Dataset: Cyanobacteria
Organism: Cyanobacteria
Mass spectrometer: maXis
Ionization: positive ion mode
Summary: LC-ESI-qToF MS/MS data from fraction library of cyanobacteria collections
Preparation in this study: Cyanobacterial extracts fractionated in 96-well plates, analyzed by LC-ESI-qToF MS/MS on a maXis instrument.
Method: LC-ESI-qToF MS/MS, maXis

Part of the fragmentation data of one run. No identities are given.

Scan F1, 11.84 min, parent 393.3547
<mz_values>144.934 158.965 172.115 191.138 217.136 223.097 223.121 226.953 227.025 230.740 232.139 243.942 249.921 256.960 257.078 265.963 268.969 284.292 312.216 316.099 319.316 347.145 352.154 368.290 389.204 391.152 391.197 391.255</mz_values>
<intensity_values>27 100 27 28 28 31 36 41 28 43 30 30 33 29 29 49 27 57 31 29 28 32 33 36 32 49 37 52</intensity_values>

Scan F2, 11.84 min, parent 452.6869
<mz_values>144.078 167.034 215.089 227.058 242.283 319.181 365.113 393.227 410.297 414.289 450.206 450.280 450.482</mz_values>
<intensity_values>94 61 66 56 63 68 77 66 69 58 100 60 63</intensity_values>

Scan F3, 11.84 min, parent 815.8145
<mz_values>109.064 158.963 178.113 226.951 228.951 270.983 362.922 396.002 430.913 434.887 447.898 465.218 472.889 494.547 495.558 508.548 519.126 542.909 584.275 635.466 651.861 672.640 699.355 719.842 730.430 747.975 812.515 813.485</mz_values>
<intensity_values>41 59 42 100 35 41 32 37 83 45 58 32 34 35 40 37 34 44 32 64 36 32 36 36 36 33 45 59</intensity_values>

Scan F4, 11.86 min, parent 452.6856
<mz_values>185.887 214.252 228.268 268.301 279.065 293.197 349.180 369.165 371.931 383.178 385.238 408.959 450.203 450.248 450.484 451.141</mz_values>
<intensity_values>73 81 56 89 58 62 56 64 77 73 77 58 50 100 61 73</intensity_values>

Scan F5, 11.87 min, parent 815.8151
<mz_values>158.965 226.950 265.969 270.982 286.315 300.979 305.029 326.873 352.135 363.935 374.237 379.037 396.120 423.882 472.927 478.848 504.240 507.212 511.415 524.836 527.400 603.922 605.115 634.907 718.822 748.573 749.553 811.505</mz_values>
<intensity_values>25 100 27 25 24 30 25 25 25 25 25 29 37 26 56 24 26 27 29 24 26 28 25 26 29 34 26 25</intensity_values>

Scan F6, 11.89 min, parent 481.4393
<mz_values>145.961 158.976 199.116 226.966 254.173 256.960 261.130 283.175 371.160 413.216 438.463 439.489 441.299 442.303 462.514 474.288 478.301 478.536 479.249</mz_values>
<intensity_values>19 26 18 21 23 22 25 28 21 18 18 23 100 32 29 19 26 21 20</intensity_values>

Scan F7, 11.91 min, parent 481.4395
<mz_values>226.948 232.980 254.285 257.267 269.113 269.302 317.080 363.161 413.269 430.145 441.296 441.778 442.297 475.303 478.289 479.011 479.189 479.233 479.442 479.503</mz_values>
<intensity_values>44 32 31 32 34 27 39 34 36 34 100 45 86 39 45 45 31 35 31 34</intensity_values>

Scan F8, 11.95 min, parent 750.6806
<mz_values>158.962 164.077 205.086 226.952 241.219 251.087 269.098 271.094 319.129 362.926 515.891 524.357 567.805 635.387 683.432 684.440 688.492 709.381 710.383 711.382 712.378 713.379 746.844 747.504 747.572 747.845 748.504 748.574</mz_values>
<intensity_values>10 8 14 37 9 24 14 8 8 10 11 13 8 11 11 10 10 100 53 50 36 16 19 29 40 16 13 9</intensity_values>

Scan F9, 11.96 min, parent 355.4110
<mz_values>106.084 181.020 187.058 220.132 300.335 311.174 317.198 336.299 353.257</mz_values>
<intensity_values>61 80 59 66 100 71 61 89 61</intensity_values>

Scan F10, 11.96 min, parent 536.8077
<mz_values>122.096 129.989 158.961 197.102 226.949 240.276 241.099 242.299 265.961 266.968 267.188 268.295 298.301 300.988 309.141 320.862 362.919 401.940 404.799 438.469 467.244 469.934 492.548 493.558 520.125 521.519 534.352 534.435</mz_values>
<intensity_values>32 60 28 29 30 27 31 33 100 32 29 34 28 34 26 33 40 31 26 29 27 30 43 27 31 27 56 37</intensity_values>

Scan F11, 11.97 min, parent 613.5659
<mz_values>102.129 108.081 122.098 135.002 149.060 173.065 205.085 226.951 238.953 243.052 255.228 255.976 257.076 265.965 283.259 283.310 341.064 341.324 356.068 357.064 374.789 572.561 575.584 610.396 611.343 611.478 611.529 611.917</mz_values>
<intensity_values>58 63 59 61 55 83 74 50 58 55 63 70 57 53 63 83 59 53 50 54 55 51 54 89 100 58 61 63</intensity_values>

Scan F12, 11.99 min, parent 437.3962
<mz_values>122.059 133.982 184.887 197.967 214.256 282.310 299.137 301.185 317.166 320.862 355.213 371.169 372.168 374.158 417.237 434.254 435.235 435.299 435.366</mz_values>
<intensity_values>57 62 95 46 61 52 53 58 57 54 47 59 54 59 56 100 92 73 57</intensity_values>

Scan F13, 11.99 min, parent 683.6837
<mz_values>111.037 148.063 184.105 209.016 222.089 236.989 342.009 355.074 384.155 384.365 403.192 419.214 422.255 429.081 430.896 446.111 447.920 566.948 575.428 598.321 602.982 609.459 612.085 614.346 635.322 680.615 681.437 681.558</mz_values>
<intensity_values>45 51 47 46 48 53 47 48 43 47 51 57 49 45 44 43 46 47 48 53 56 44 45 53 44 49 57 100</intensity_values>

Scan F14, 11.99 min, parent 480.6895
<mz_values>102.089 127.143 147.007 150.126 158.957 185.975 186.211 188.098 203.064 209.048 226.026 228.231 229.233 253.281 256.262 257.285 258.277 274.060 301.161 359.135 433.347 441.300 442.304 474.312 477.363 478.237 478.318 478.525</mz_values>
<intensity_values>36 33 30 40 33 42 29 42 40 32 46 39 33 37 100 76 33 34 32 32 31 76 50 29 29 38 30 38</intensity_values>

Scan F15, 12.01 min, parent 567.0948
<mz_values>126.068 129.989 158.962 226.919 226.951 265.963 282.316 294.936 298.982 310.294 362.927 364.920 429.375 430.912 431.933 432.909 445.275 498.901 520.483 521.602 522.562 530.535 547.333 561.923 564.344 565.340 565.378 565.502</mz_values>
<intensity_values>6 7 29 5 100 6 9 27 7 6 84 7 6 54 14 9 6 10 6 13 17 14 6 6 9 19 12 8</intensity_values>

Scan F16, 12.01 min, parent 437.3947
<mz_values>129.986 184.883 185.891 251.043 252.872 253.867 320.855 428.992 434.283 435.321</mz_values>
<intensity_values>71 89 84 77 60 66 68 71 69 100</intensity_values>

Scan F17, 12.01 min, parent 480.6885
<mz_values>121.098 141.077 150.129 226.952 228.232 232.956 241.155 242.755 254.140 256.261 257.265 285.293 310.083 342.079 344.128 357.083 371.166 396.285 411.198 421.172 439.019 441.296 443.299 450.915 477.250 477.282 478.276 478.309</mz_values>
<intensity_values>34 40 31 31 92 29 33 39 39 100 64 29 32 31 31 31 34 33 29 32 31 91 37 35 34 54 31 34</intensity_values>

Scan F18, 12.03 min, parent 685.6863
<mz_values>102.139 158.963 171.071 182.187 198.970 226.947 243.947 266.969 288.016 294.943 327.177 348.903 362.929 413.509 429.280 430.093 463.248 495.288 498.911 550.999 615.264 620.403 625.185 666.456 671.369 673.914 682.630 683.432</mz_values>
<intensity_values>5 8 5 6 5 7 4 6 4 5 5 4 4 5 4 5 4 4 5 4 4 4 5 4 5 4 5 100</intensity_values>

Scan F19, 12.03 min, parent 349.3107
<mz_values>160.130 188.059 197.978 203.870 217.088 261.128 308.987 311.848 318.163 333.292 347.163 347.201</mz_values>
<intensity_values>79 89 69 76 81 63 71 77 56 64 63 100</intensity_values>

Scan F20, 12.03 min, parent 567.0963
<mz_values>153.924 158.962 174.936 226.950 227.942 277.141 281.124 294.940 305.155 317.117 362.927 363.934 364.942 429.173 430.919 466.534 467.502 519.005 522.493 522.562 523.558 530.559 547.325 549.571 564.383 564.458 564.601 565.346</mz_values>
<intensity_values>6 18 5 77 5 6 7 16 6 6 100 9 7 6 37 5 6 6 5 25 20 6 5 7 12 7 11 11</intensity_values>

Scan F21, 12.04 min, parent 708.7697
<mz_values>158.963 226.952 251.051 378.830 383.146 411.375 439.201 440.209 441.208 495.266 496.117 496.269 497.274 539.282 551.233 551.330 552.331 554.340 607.389 608.387 639.413 663.455 664.448 665.456 704.791 705.807 706.142 706.499</mz_values>
<intensity_values>7 15 8 8 16 7 36 24 11 100 7 18 9 11 8 68 27 7 19 8 9 82 29 12 8 8 7 10</intensity_values>

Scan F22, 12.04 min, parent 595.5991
<mz_values>129.990 141.047 151.030 155.067 158.965 184.885 186.086 226.951 257.136 270.278 300.112 340.333 352.361 362.931 374.944 392.881 430.912 442.868 461.036 510.553 525.286 526.288 547.273 550.570 553.447 564.354 592.625 593.503</mz_values>
<intensity_values>43 41 35 39 67 79 39 64 46 37 42 36 44 50 33 32 47 38 40 39 100 64 39 80 69 54 37 89</intensity_values>

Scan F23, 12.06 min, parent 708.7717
<mz_values>226.948 363.172 383.143 430.918 439.203 440.207 440.949 495.266 496.267 497.267 551.329 552.333 553.333 554.344 566.893 607.393 608.393 609.390 663.453 664.456 665.461</mz_values>
<intensity_values>3 3 4 3 27 6 3 100 36 7 57 26 9 3 3 20 11 4 77 29 9</intensity_values>

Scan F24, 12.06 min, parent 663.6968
<mz_values>158.965 184.888 226.952 251.050 252.875 311.297 325.093 362.927 383.136 432.928 439.205 440.203 445.980 447.894 461.895 492.811 495.266 496.270 498.268 549.335 551.325 552.317 552.352 601.482 607.408 608.396 661.355 661.466</mz_values>
<intensity_values>29 8 37 8 8 9 8 13 19 10 47 16 8 10 13 8 48 20 8 10 18 12 8 10 14 17 8 100</intensity_values>

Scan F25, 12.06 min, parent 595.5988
<mz_values>122.098 158.968 170.067 171.063 215.037 226.953 254.278 257.143 265.960 287.145 294.937 305.131 320.855 362.923 393.051 420.890 421.311 493.540 509.273 525.289 526.287 530.854 554.485 563.371 584.359 593.363 593.399 593.951</mz_values>
<intensity_values>24 42 23 20 25 99 22 19 21 20 21 20 23 27 23 24 22 21 25 100 30 19 23 19 21 21 62 24</intensity_values>

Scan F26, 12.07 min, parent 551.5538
<mz_values>171.055 174.942 226.950 228.227 252.284 265.963 282.246 282.315 283.169 287.149 301.126 401.922 454.857 456.271 465.460 467.238 478.280 480.550 481.260 482.266 484.261 488.826 503.300 508.547 512.390 534.519 549.344 549.477</mz_values>
<intensity_values>30 29 35 27 31 27 32 39 32 38 29 30 44 37 41 33 30 29 100 49 48 44 31 84 27 34 38 31</intensity_values>

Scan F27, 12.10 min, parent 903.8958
<mz_values>158.964 226.952 227.957 243.082 243.123 245.099 245.137 294.935 362.926 430.913 485.245 498.906 566.895 591.261 592.267 634.872 702.862 770.849 825.534 826.535 827.546 838.837 853.527 871.657 885.552 886.559 887.560 901.118</mz_values>
<intensity_values>15 52 11 16 13 51 12 13 44 19 13 10 10 11 10 23 22 13 33 33 11 10 14 10 100 63 29 11</intensity_values>

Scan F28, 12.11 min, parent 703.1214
<mz_values>158.963 184.888 207.065 226.951 271.070 291.892 294.939 362.923 363.929 430.916 439.203 439.303 495.268 498.898 529.308 537.925 551.328 552.339 566.894 591.396 607.396 634.877 639.404 663.454 685.434 686.438 700.599 701.410</mz_values>
<intensity_values>20 4 5 31 5 4 5 18 5 32 25 5 100 8 4 4 63 4 4 4 13 4 4 60 4 4 4 19</intensity_values>

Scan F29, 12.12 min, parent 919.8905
<mz_values>163.820 226.952 243.934 253.173 257.099 257.137 258.102 259.079 261.129 265.962 294.970 401.938 430.915 441.301 551.330 559.220 591.263 659.289 663.450 677.293 678.303 685.429 686.441 831.528 832.642 875.572 917.549 917.645</mz_values>
<intensity_values>4 17 3 5 100 10 13 8 21 5 3 4 5 8 3 6 18 5 4 13 4 8 7 4 4 3 4 4</intensity_values>

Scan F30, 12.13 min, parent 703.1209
<mz_values>159.003 177.030 227.006 247.275 266.029 325.147 361.148 363.014 364.007 403.013 431.019 432.025 439.088 439.309 495.387 498.260 499.025 529.150 538.027 551.465 567.021 607.537 635.030 640.569 663.615 664.610 701.365 701.574</mz_values>
<intensity_values>19 7 76 5 6 5 4 36 6 5 39 9 5 35 100 5 19 4 5 59 8 22 5 5 76 7 6 33</intensity_values>
